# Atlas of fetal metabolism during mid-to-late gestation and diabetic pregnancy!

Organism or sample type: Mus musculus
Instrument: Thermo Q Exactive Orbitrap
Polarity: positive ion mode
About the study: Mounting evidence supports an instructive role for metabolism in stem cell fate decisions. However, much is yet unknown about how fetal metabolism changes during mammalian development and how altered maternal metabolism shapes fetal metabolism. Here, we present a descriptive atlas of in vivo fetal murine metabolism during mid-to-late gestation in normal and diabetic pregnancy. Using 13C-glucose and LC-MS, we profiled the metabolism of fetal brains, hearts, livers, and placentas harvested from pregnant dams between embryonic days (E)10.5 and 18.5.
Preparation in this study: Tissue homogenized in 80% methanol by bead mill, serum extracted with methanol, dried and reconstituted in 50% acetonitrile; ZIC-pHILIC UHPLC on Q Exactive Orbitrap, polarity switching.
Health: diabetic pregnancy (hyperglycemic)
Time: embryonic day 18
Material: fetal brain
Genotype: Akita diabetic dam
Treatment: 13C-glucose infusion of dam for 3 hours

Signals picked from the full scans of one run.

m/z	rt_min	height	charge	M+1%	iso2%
195.974	16.24	4.1e3	-	-	-
352.920	16.24	4.1e3	-	-	-
161.050	16.24	4.1e3	-	-	-
212.011	16.31	6.4e4	-	-	-
274.993	16.31	3.0e4	-	-	-
198.016	16.31	4.6e3	-	-	-
137.980	16.31	4.5e3	-	-	-
367.910	16.31	4.1e3	-	-	-
274.175	16.31	3.8e3	-	-	-
212.060	16.37	6.1e4	-	-	-
141.051	16.37	4.2e4	1	12	-
212.132	16.37	2.7e4	-	-	-
212.115	16.37	1.1e4	-	-	-
96.958	16.37	1.0e4	-	-	-
352.970	16.37	7.9e3	-	-	-
199.980	16.37	7.1e3	-	-	-
325.960	16.37	6.2e3	-	-	-
379.898	16.37	5.3e3	-	-	-
117.091	16.37	4.3e3	-	-	-
160.108	16.37	4.2e3	-	-	-
348.978	16.37	4.1e3	-	-	-
170.128	16.37	3.9e3	-	-	-
198.001	16.42	3.6e4	-	-	-
157.028	16.42	1.1e4	-	-	-
240.047	16.42	9.1e3	-	-	-
294.024	16.42	8.0e3	-	-	-
127.075	16.42	3.9e3	-	-	-
116.002	16.42	3.9e3	-	-	-
300.922	16.48	1.2e4	-	-	-
118.120	16.48	8.8e3	-	-	-
150.026	16.48	4.2e3	-	-	-
196.117	16.48	4.1e3	-	-	-
212.175	16.54	6.4e4	-	-	-
273.959	16.54	5.1e4	-	-	-
297.959	16.54	3.4e4	-	-	-
277.957	16.54	1.4e4	-	-	-
216.048	16.54	1.0e4	-	-	-
545.997	16.54	8.3e3	-	-	-
621.443	16.54	6.2e3	-	-	-
169.047	16.54	6.0e3	-	-	-
245.019	16.54	5.1e3	-	-	-
123.007	16.54	4.7e3	-	-	-
375.924	16.54	4.3e3	-	-	-
299.305	16.54	4.2e3	-	-	-
218.936	16.54	4.2e3	-	-	-
216.159	16.54	3.9e3	-	-	-
197.017	16.60	7.5e4	-	-	-
212.063	16.60	4.9e4	-	-	-
351.936	16.60	4.0e4	-	-	-
378.899	16.60	2.2e4	-	-	-
274.943	16.60	1.6e4	-	-	-
311.944	16.60	9.4e3	-	-	-
337.940	16.60	5.7e3	-	-	-
259.962	16.60	4.4e3	-	-	-
118.091	16.60	4.4e3	-	-	-
143.039	16.65	1.6e5	-	-	-
452.880	16.65	1.4e4	-	-	-
247.982	16.65	8.9e3	-	-	-
257.967	16.65	7.9e3	-	-	-
156.002	16.65	7.1e3	-	-	-
155.990	16.65	5.5e3	-	-	-
174.013	16.65	4.1e3	-	-	-
233.967	16.71	1.4e4	-	-	-
437.924	16.71	8.4e3	-	-	-
174.149	16.71	4.9e3	-	-	-
331.943	16.71	4.8e3	-	-	-
226.107	16.71	4.8e3	-	-	-
203.993	16.71	4.8e3	-	-	-
200.201	16.71	3.9e3	-	-	-
174.001	16.77	1.9e4	-	-	-
269.004	16.77	1.4e4	-	-	-
199.996	16.77	1.2e4	-	-	-
390.876	16.77	4.7e3	-	-	-
415.914	16.77	4.1e3	-	-	-
223.979	16.83	5.5e3	-	-	-
271.226	16.83	4.0e3	-	-	-
138.070	16.83	3.9e3	-	-	-
110.071	16.83	3.8e3	-	-	-
213.184	16.83	3.6e3	-	-	-
212.014	16.89	6.5e4	-	-	-
144.043	16.89	6.8e3	-	-	-
300.201	16.89	4.0e3	-	-	-
538.838	16.94	6.4e3	-	-	-
260.997	16.94	5.8e3	-	-	-
112.076	16.94	4.1e3	-	-	-
286.200	16.94	4.0e3	-	-	-
251.977	17.00	2.2e4	-	-	-
352.936	17.00	5.3e3	-	-	-
179.010	17.00	5.2e3	-	-	-
223.986	17.00	5.2e3	-	-	-
172.169	17.00	4.5e3	-	-	-
471.882	17.00	4.2e3	-	-	-
162.070	17.06	1.4e4	-	-	-
437.898	17.06	6.9e3	-	-	-
147.168	17.06	4.0e3	-	-	-
139.075	17.06	3.4e3	-	-	-
212.172	17.11	2.1e4	-	-	-
222.965	17.11	6.6e3	-	-	-
180.002	17.17	6.5e3	-	-	-
340.028	17.17	5.0e3	-	-	-
207.124	17.17	4.3e3	-	-	-
104.059	17.17	4.1e3	-	-	-
153.050	17.23	4.7e3	-	-	-
462.881	17.23	4.3e3	-	-	-
375.901	17.23	4.2e3	-	-	-
100.040	17.23	3.8e3	-	-	-
102.013	17.29	7.5e3	-	-	-
226.107	17.29	4.3e3	-	-	-
213.123	17.29	3.9e3	-	-	-
418.892	17.35	2.5e4	-	-	-
173.017	17.35	1.7e4	-	-	-
202.068	17.35	1.2e4	-	-	-
212.072	17.35	8.1e3	-	-	-
360.901	17.35	4.4e3	-	-	-
167.147	17.35	4.2e3	-	-	-
170.129	17.35	3.6e3	-	-	-
212.058	17.40	3.0e4	-	-	-
384.904	17.40	9.6e3	-	-	-
438.839	17.40	9.2e3	-	-	-
359.921	17.40	7.7e3	-	-	-
167.047	17.40	5.6e3	-	-	-
316.990	17.40	5.1e3	-	-	-
356.005	17.40	4.7e3	-	-	-
191.127	17.40	4.7e3	-	-	-
213.180	17.40	4.0e3	-	-	-
205.118	17.40	3.9e3	-	-	-
128.082	17.40	3.4e3	-	-	-
212.060	17.46	5.2e4	-	-	-
374.902	17.46	3.0e4	-	-	-
212.135	17.46	1.6e4	-	-	-
458.884	17.46	8.3e3	-	-	-
178.968	17.46	8.3e3	-	-	-
222.946	17.46	6.8e3	-	-	-
212.121	17.46	6.6e3	-	-	-
215.076	17.46	6.5e3	-	-	-
240.918	17.46	6.4e3	-	-	-
261.945	17.46	5.4e3	-	-	-
244.933	17.46	5.4e3	-	-	-
142.122	17.46	4.9e3	-	-	-
476.850	17.46	3.7e3	-	-	-
219.982	17.52	3.2e4	-	-	-
203.955	17.52	2.8e4	-	-	-
296.925	17.52	2.8e4	-	-	-
195.982	17.52	2.6e4	-	-	-
340.915	17.52	2.2e4	-	-	-
284.196	17.52	7.0e3	-	-	-
321.912	17.52	6.4e3	-	-	-
419.891	17.52	6.2e3	-	-	-
200.164	17.52	4.5e3	-	-	-
226.179	17.52	3.7e3	-	-	-
120.972	17.58	4.2e4	1	14	15
422.863	17.58	1.4e4	-	-	-
212.075	17.58	1.3e4	-	-	-
218.895	17.58	7.9e3	-	-	-
215.973	17.58	7.2e3	-	-	-
536.861	17.58	6.3e3	-	-	-
171.993	17.58	5.8e3	-	-	-
458.845	17.58	4.4e3	-	-	-
299.955	17.58	4.3e3	-	-	-
160.108	17.58	4.3e3	-	-	-
88.058	17.58	3.6e3	-	-	-
212.130	17.64	5.0e4	-	-	-
212.063	17.64	4.0e4	-	-	-
524.856	17.64	1.0e4	-	-	-
212.069	17.64	7.8e3	-	-	-
544.803	17.64	5.5e3	-	-	-
522.822	17.64	5.1e3	-	-	-
204.159	17.64	3.9e3	-	-	-
136.950	17.70	1.6e4	-	-	-
196.966	17.70	9.3e3	-	-	-
198.961	17.70	6.3e3	-	-	-
156.990	17.70	4.8e3	-	-	-
258.928	17.70	4.4e3	-	-	-
110.071	17.70	3.4e3	-	-	-
212.011	17.75	5.2e4	1	8	-
126.052	17.75	1.6e4	-	-	-
378.873	17.75	1.0e4	-	-	-
260.911	17.75	4.9e3	-	-	-
244.902	17.75	4.6e3	-	-	-
171.053	17.75	4.5e3	-	-	-
186.944	17.81	8.4e4	1	13	12
164.930	17.81	3.3e4	-	-	-
162.929	17.81	3.0e4	-	-	-
218.948	17.81	2.8e4	-	-	-
362.897	17.81	1.9e4	-	-	-
406.886	17.81	1.8e4	-	-	-
212.173	17.81	1.7e4	-	-	-
262.937	17.81	1.1e4	-	-	-
306.927	17.81	9.1e3	-	-	-
462.857	17.81	8.4e3	-	-	-
528.828	17.81	7.8e3	-	-	-
266.914	17.81	5.6e3	-	-	-
284.866	17.81	5.0e3	-	-	-
300.909	17.81	4.6e3	-	-	-
202.921	17.87	7.4e4	-	-	-
226.936	17.87	6.6e4	1	11	13
268.893	17.87	4.1e4	-	-	-
296.051	17.87	1.6e4	-	-	-
186.911	17.87	1.6e4	-	-	-
362.022	17.87	1.2e4	-	-	-
284.919	17.87	9.5e3	-	-	-
340.040	17.87	9.3e3	-	-	-
204.922	17.87	6.7e3	-	-	-
490.869	17.87	6.4e3	-	-	-
146.925	17.87	6.2e3	-	-	-
384.878	17.87	6.1e3	-	-	-
95.040	17.87	6.1e3	-	-	-
139.029	17.87	6.0e3	-	-	-
608.838	17.87	4.9e3	-	-	-
184.133	17.87	4.7e3	-	-	-
143.070	17.87	4.2e3	-	-	-
292.907	17.93	5.1e4	-	-	-
206.943	17.93	3.7e4	-	-	-
358.879	17.93	3.2e4	-	-	-
180.964	17.93	2.5e4	-	-	-
250.932	17.93	2.2e4	-	-	-
308.885	17.93	2.1e4	-	-	-
226.904	17.93	1.5e4	-	-	-
328.909	17.93	1.1e4	-	-	-
402.014	17.93	9.3e3	-	-	-
306.901	17.93	8.2e3	-	-	-
450.850	17.93	6.8e3	-	-	-
396.874	17.93	5.9e3	-	-	-
480.819	17.93	5.9e3	-	-	-
424.022	17.93	5.8e3	-	-	-
158.165	17.99	1.2e5	-	-	-
484.894	17.99	4.0e4	-	-	-
312.906	17.99	2.3e4	-	-	-
398.871	17.99	2.3e4	-	-	-
464.843	17.99	2.3e4	-	-	-
374.856	17.99	1.5e4	-	-	-
530.813	17.99	1.3e4	-	-	-
414.848	17.99	1.1e4	-	-	-
570.808	17.99	8.9e3	-	-	-
266.896	17.99	8.9e3	-	-	-
136.075	17.99	5.0e3	-	-	-
356.896	18.04	1.7e4	-	-	-
378.878	18.04	1.7e4	-	-	-
444.849	18.04	1.3e4	-	-	-
286.927	18.04	1.2e4	-	-	-
128.992	18.04	9.9e3	-	-	-
506.850	18.04	7.7e3	-	-	-
440.876	18.04	7.6e3	-	-	-
678.785	18.10	6.7e3	-	-	-
658.772	18.10	6.3e3	-	-	-
147.168	18.10	5.2e3	-	-	-
89.108	18.16	1.7e5	-	-	-
621.855	18.16	4.0e4	-	-	-
862.811	18.16	1.8e4	-	-	-
159.168	18.16	1.2e4	-	-	-
528.854	18.16	1.0e4	-	-	-
717.329	18.16	9.8e3	2	139	-
128.947	18.16	9.7e3	-	-	-
720.773	18.16	8.3e3	-	-	-
804.753	18.16	7.2e3	-	-	-
526.882	18.21	1.6e5	1	9	4
340.881	18.21	1.4e5	-	-	-
632.846	18.21	1.2e5	1	9	-
716.828	18.21	1.2e5	1	12	-
402.881	18.21	1.1e5	1	6	-
548.864	18.21	1.0e5	1	8	-
424.863	18.21	7.6e4	-	-	-
884.792	18.21	7.3e4	1	16	-
570.845	18.21	7.2e4	-	-	-
610.864	18.21	7.0e4	1	9	-
380.873	18.21	6.9e4	-	-	-
654.827	18.21	6.1e4	-	-	-
446.845	18.21	6.0e4	-	-	-
694.846	18.21	6.0e4	1	14	-
674.836	18.21	5.5e4	1	11	-
663.846	18.21	4.6e4	-	-	-
842.801	18.21	4.2e4	1	20	-
705.837	18.21	4.2e4	1	17	-
738.809	18.21	4.0e4	-	-	-
256.058	18.21	3.9e4	-	-	-
72.081	18.21	3.8e4	-	-	-
822.792	18.21	3.5e4	-	-	-
853.792	18.21	3.4e4	-	-	-
727.818	18.21	3.4e4	-	-	-
789.819	18.21	3.3e4	-	-	-
769.810	18.21	3.3e4	-	-	-
601.845	18.21	3.1e4	-	-	-
811.800	18.21	2.7e4	-	-	-
552.809	18.21	2.5e4	-	-	-
579.864	18.21	2.3e4	-	-	-
212.033	18.21	2.2e4	-	-	-
614.810	18.21	2.1e4	-	-	-
831.810	18.21	2.0e4	-	-	-
559.855	18.21	1.8e4	-	-	-
128.959	18.21	1.6e4	-	-	-
636.792	18.21	1.6e4	-	-	-
760.791	18.21	1.4e4	-	-	-
405.198	18.21	1.4e4	-	-	-
612.836	18.21	1.4e4	-	-	-
166.975	18.21	1.3e4	-	-	-
801.311	18.21	1.2e4	2	104	-
759.320	18.21	1.1e4	-	-	-
168.887	18.21	1.1e4	-	-	-
665.817	18.21	1.1e4	-	-	-
782.774	18.21	1.1e4	-	-	-
706.338	18.21	1.0e4	2	68	-
707.810	18.21	1.0e4	-	-	-
517.864	18.21	9.7e3	-	-	-
843.303	18.21	9.6e3	2	89	-
833.783	18.21	9.5e3	-	-	-
927.284	18.21	9.2e3	-	-	-
664.347	18.21	8.9e3	-	-	-
854.293	18.21	8.7e3	-	-	-
748.329	18.21	7.9e3	-	-	-
749.800	18.21	7.8e3	-	-	-
633.348	18.21	7.7e3	-	-	-
812.302	18.21	7.6e3	-	-	-
581.835	18.21	6.6e3	-	-	-
531.815	18.21	6.2e3	-	-	-
165.113	18.21	5.0e3	-	-	-
79.647	18.21	4.9e3	-	-	-
380.899	18.27	1.9e5	1	5	3
800.810	18.27	1.0e5	1	13	-
486.863	18.27	9.1e4	1	6	-
212.935	18.27	8.4e4	-	-	-
464.881	18.27	7.2e4	-	-	-
252.928	18.27	6.4e4	-	-	-
758.819	18.27	5.3e4	-	-	-
968.774	18.27	4.5e4	1	18	-
676.809	18.27	4.1e4	-	-	-
442.899	18.27	4.1e4	-	-	-
778.828	18.27	3.9e4	-	-	-
747.828	18.27	3.7e4	-	-	-
906.774	18.27	3.6e4	-	-	-
590.854	18.27	3.5e4	-	-	-
508.845	18.27	3.3e4	-	-	-
592.827	18.27	3.3e4	-	-	-
105.042	18.27	3.3e4	-	-	-
685.827	18.27	3.2e4	-	-	-
643.836	18.27	3.2e4	-	-	-
926.784	18.27	2.8e4	-	-	-
147.998	18.27	2.6e4	-	-	-
895.783	18.27	2.6e4	-	-	-
698.792	18.27	2.4e4	-	-	-
937.774	18.27	2.2e4	-	-	-
486.837	18.27	2.1e4	-	-	-
530.829	18.27	2.1e4	-	-	-
873.802	18.27	2.0e4	-	-	-
184.961	18.27	1.9e4	-	-	-
946.794	18.27	1.9e4	-	-	-
979.765	18.27	1.8e4	-	-	-
358.892	18.27	1.6e4	-	-	-
696.818	18.27	1.6e4	-	-	-
780.800	18.27	1.6e4	-	-	-
257.099	18.27	1.6e4	-	-	-
990.756	18.27	1.5e4	-	-	-
864.782	18.27	1.4e4	-	-	-
915.793	18.27	1.4e4	-	-	-
948.763	18.27	1.2e4	-	-	-
675.338	18.27	1.0e4	2	60	-
875.773	18.27	9.8e3	-	-	-
928.755	18.27	9.6e3	-	-	-
885.294	18.27	9.4e3	2	125	-
844.773	18.27	9.1e3	-	-	-
537.873	18.27	9.1e3	-	-	-
168.940	18.27	8.8e3	-	-	-
790.321	18.27	8.8e3	-	-	-
791.790	18.27	8.4e3	-	-	-
168.953	18.27	7.7e3	-	-	-
728.320	18.27	7.3e3	-	-	-
592.800	18.27	7.1e3	-	-	-
274.935	18.32	2.2e5	-	-	-
358.917	18.32	1.3e5	-	-	-
140.971	18.32	6.1e4	-	-	-
142.005	18.32	4.2e4	-	-	-
208.938	18.32	3.2e4	-	-	-
143.984	18.32	1.6e4	-	-	-
165.012	18.32	9.6e3	-	-	-
104.008	18.32	9.4e3	-	-	-
118.120	18.32	8.6e3	-	-	-
118.006	18.32	7.9e3	-	-	-
122.060	18.32	6.6e3	-	-	-
539.845	18.32	6.5e3	-	-	-
167.147	18.32	5.3e3	-	-	-
228.950	18.38	2.7e4	-	-	-
766.806	18.38	2.2e4	-	-	-
682.823	18.38	2.0e4	-	-	-
808.796	18.38	1.9e4	-	-	-
216.066	18.38	1.9e4	-	-	-
640.832	18.38	1.7e4	-	-	-
671.831	18.38	1.7e4	-	-	-
777.795	18.38	1.3e4	-	-	-
892.778	18.38	1.2e4	-	-	-
934.770	18.38	9.8e3	-	-	-
861.778	18.38	8.1e3	-	-	-
90.111	18.38	8.1e3	-	-	-
118.072	18.38	7.1e3	-	-	-
872.768	18.38	6.3e3	-	-	-
84.045	18.38	4.8e3	-	-	-
732.801	18.44	2.9e4	-	-	-
648.820	18.44	2.9e4	-	-	-
816.783	18.44	2.7e4	-	-	-
670.801	18.44	1.8e4	-	-	-
250.891	18.50	1.7e5	-	-	-
312.891	18.50	9.3e4	-	-	-
